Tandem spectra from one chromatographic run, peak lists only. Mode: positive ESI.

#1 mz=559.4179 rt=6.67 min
**VERY STRONG [50-100%]** 559.4178
**MEDIUM [5-20%]** 119.0838 151.0979 163.1523 209.1151 556.4067 557.3904
**WEAK [0-5%]** 139.1131 145.1050 247.1694 360.2317 426.2426 543.4000 555.0164

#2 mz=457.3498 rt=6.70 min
**VERY STRONG [50-100%]** 457.3528
**MEDIUM [5-20%]** 81.0695 83.0848 95.0811 121.1011 123.1161 143.0865 197.1300 249.1503 259.2137 325.2934 422.3486 439.3622 455.3623

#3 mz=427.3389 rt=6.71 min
**VERY STRONG [50-100%]** 427.3385
**MEDIUM [5-20%]** 95.0833 101.0611 108.0899 121.0992 144.0869 149.1355 157.0930 188.0990 196.1177 217.1613 307.0126 407.3356 425.3646

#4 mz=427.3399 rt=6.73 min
**VERY STRONG [50-100%]** 427.3387
**MEDIUM [5-20%]** 95.0840 107.0876 121.0993 128.0095 153.0000 163.0740 168.9859 174.1245 199.1475 228.1774 264.1845 381.3181 411.3646

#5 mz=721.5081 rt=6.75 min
**VERY STRONG [50-100%]** 721.5099
**STRONG [20-50%]** 719.4464
**MEDIUM [5-20%]** 89.0591 493.3313
**WEAK [0-5%]** 123.0754 125.0999 175.9955 177.1124 197.0671 261.1318 575.3619 681.3678 703.5262 718.5194

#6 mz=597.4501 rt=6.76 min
**VERY STRONG [50-100%]** 81.0701 145.1020 187.1467 221.1354 594.4031 595.4266
**STRONG [20-50%]** 83.0475 95.0864 109.0686 119.0832 315.2187 419.3221 420.3348 579.4358

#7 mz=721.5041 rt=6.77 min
**VERY STRONG [50-100%]** 721.5072
**STRONG [20-50%]** 719.4479
**MEDIUM [5-20%]** 137.0973 156.0917 177.1117 184.0741 213.1209 239.1716 307.2667 311.2980 365.1388 511.3356 705.5165
**WEAK [0-5%]** 239.0889

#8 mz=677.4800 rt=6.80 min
**VERY STRONG [50-100%]** 677.4810
**STRONG [20-50%]** 337.1029 365.1379
**MEDIUM [5-20%]** 95.0509 95.0877 107.0860 173.1308 207.1346 279.2302 338.1100 349.2726 674.4289 674.5007 675.4407

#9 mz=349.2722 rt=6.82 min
**VERY STRONG [50-100%]** 349.2675
**MEDIUM [5-20%]** 85.0263 123.0845 155.0062 158.9920 163.1500 179.1002 182.0981 215.1343 236.0964 277.2183 329.2439 333.2816 347.2018

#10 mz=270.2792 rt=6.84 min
**VERY STRONG [50-100%]** 270.2810
**MEDIUM [5-20%]** 83.0614 88.0794 97.0633 97.1013 172.9896 181.1160 201.0974 209.1182 233.1523 261.1801 266.2565
**WEAK [0-5%]** 234.0443 257.1035

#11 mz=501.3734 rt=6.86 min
**VERY STRONG [50-100%]** 501.3741
**MEDIUM [5-20%]** 113.0938 293.2076 499.3642
**WEAK [0-5%]** 109.0678 111.0765 113.0767 143.1068 197.1918 283.2650 313.2707 338.9494 424.3559 455.2437

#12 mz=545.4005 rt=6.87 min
**VERY STRONG [50-100%]** 545.4006
**MEDIUM [5-20%]** 93.0682 105.0706 178.0874 185.1286 263.0478 301.1709 319.1105 375.1701 487.2885 501.3578 526.3759 543.3719
**WEAK [0-5%]** 167.1058

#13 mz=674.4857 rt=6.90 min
**VERY STRONG [50-100%]** 512.4365
**STRONG [20-50%]** 126.0924 365.1375 513.4416 671.4253
**MEDIUM [5-20%]** 83.0847 107.0862 135.1150 156.1026 261.1813 337.0999 401.2435 489.2221 637.4697

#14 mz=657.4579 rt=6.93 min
**VERY STRONG [50-100%]** 657.4506
**MEDIUM [5-20%]** 109.0984 110.1074 111.0798 119.0856 147.1151 151.1101 175.1471 183.1170 201.1490 311.2971 329.2370 640.4498 655.4499

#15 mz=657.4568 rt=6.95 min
**VERY STRONG [50-100%]** 657.4557
**MEDIUM [5-20%]** 95.0838 107.0842 109.1055 137.1317 317.1740 328.7479 451.3673 470.3527 640.4265 654.4404 655.3897 655.4520
**WEAK [0-5%]** 655.4903

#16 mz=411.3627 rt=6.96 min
**VERY STRONG [50-100%]** 81.0677 411.3594
**STRONG [20-50%]** 121.1035 131.0898 133.0940 136.1149 145.0646 157.1026 171.1156 175.1112 393.3488 394.3510 395.3394 409.3162

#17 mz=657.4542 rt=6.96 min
**VERY STRONG [50-100%]** 657.4588
**MEDIUM [5-20%]** 83.0860 107.0775 147.1135 163.1141 227.1210 259.1696 295.2332 358.2248 433.1927 654.3875 654.4709 654.4932 655.4340

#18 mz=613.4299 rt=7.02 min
**VERY STRONG [50-100%]** 613.4273
**MEDIUM [5-20%]** 105.0680 107.0851 109.0991 133.0998 161.0686 170.1073 212.1585 273.1997 317.1717 610.3753 611.3860
**WEAK [0-5%]** 95.0414 145.1034

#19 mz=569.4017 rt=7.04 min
**VERY STRONG [50-100%]** 569.3981
**MEDIUM [5-20%]** 83.0849 183.1018 233.1601 393.3181 566.3386 567.3710
**WEAK [0-5%]** 118.0943 161.1320 163.1514 208.0273 227.1320 347.2032 447.2957

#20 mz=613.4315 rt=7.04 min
**VERY STRONG [50-100%]** 613.4324
**MEDIUM [5-20%]** 109.0511 117.0725 125.0966 159.1160 172.1180 317.1686 430.3913 610.3953 611.3716 611.4781
**WEAK [0-5%]** 199.1087 333.1180 554.4712

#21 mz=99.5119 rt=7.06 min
**VERY STRONG [50-100%]** 78.9973 89.0015 97.0085 97.9521
**STRONG [20-50%]** 83.9940 84.9940 88.0048 98.0105

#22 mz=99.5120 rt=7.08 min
**VERY STRONG [50-100%]** 97.0086 98.0054
**MEDIUM [5-20%]** 78.9999 87.0039

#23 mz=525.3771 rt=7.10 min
**VERY STRONG [50-100%]** 525.3751
**MEDIUM [5-20%]** 107.0549 133.1013 151.1107 163.0713 209.1226 302.1801 327.3024 368.7859 431.1138 462.3524 486.5929 522.3118 522.3487

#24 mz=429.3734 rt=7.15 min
**VERY STRONG [50-100%]** 119.0842 429.3777
**STRONG [20-50%]** 81.0730 95.0838 107.0850 111.1203 133.1028 143.0864 147.1153 161.1299 173.1387 360.1133 411.3526 427.3057

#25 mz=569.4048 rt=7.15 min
**VERY STRONG [50-100%]** 569.4025
**MEDIUM [5-20%]** 111.1197 119.0855 135.1144 143.0835 159.1179 167.0725 185.1320 282.2870 337.1111 566.3447 566.3939 567.3251 567.3964

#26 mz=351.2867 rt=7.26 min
**VERY STRONG [50-100%]** 351.2897
**MEDIUM [5-20%]** 112.9659 193.1224 195.0329 198.0531 213.1432 234.1603 234.1855 289.1858 291.1267 291.1614 295.1913 305.2540 306.2336

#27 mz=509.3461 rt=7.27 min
**VERY STRONG [50-100%]** 509.3466
**MEDIUM [5-20%]** 99.0427 121.1034 187.1129 506.3630 507.3302
**WEAK [0-5%]** 89.0560 145.0633 161.1275 181.0845 275.1972 335.2743 383.1796 506.4652

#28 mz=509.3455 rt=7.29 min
**VERY STRONG [50-100%]** 509.3470
**MEDIUM [5-20%]** 81.0710 89.0600 93.0696 133.0997 135.1158 137.0945 159.1188 170.1038 227.1403 280.2267 345.2518 507.2999 507.3442

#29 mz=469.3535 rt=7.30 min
**VERY STRONG [50-100%]** 83.0850 469.3529
**STRONG [20-50%]** 85.0989 95.0839 109.0675 151.1081 163.0806 178.0956 271.1849 321.3047 412.3221 467.3437
**MEDIUM [5-20%]** 125.1342 235.1587

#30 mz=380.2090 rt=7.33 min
**VERY STRONG [50-100%]** 131.0000 185.0112 189.0068 199.0254 339.1828 340.1832 357.1933
**STRONG [20-50%]** 140.9927 179.1058 186.9991 191.0028 203.0201 217.0363 223.0985

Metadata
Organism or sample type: Homo sapiens
Mass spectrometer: maXis
Extract: 90% EtOH
Clinical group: born by C-section
Material: stool
Treatment: antibiotic use within <6 months
Study: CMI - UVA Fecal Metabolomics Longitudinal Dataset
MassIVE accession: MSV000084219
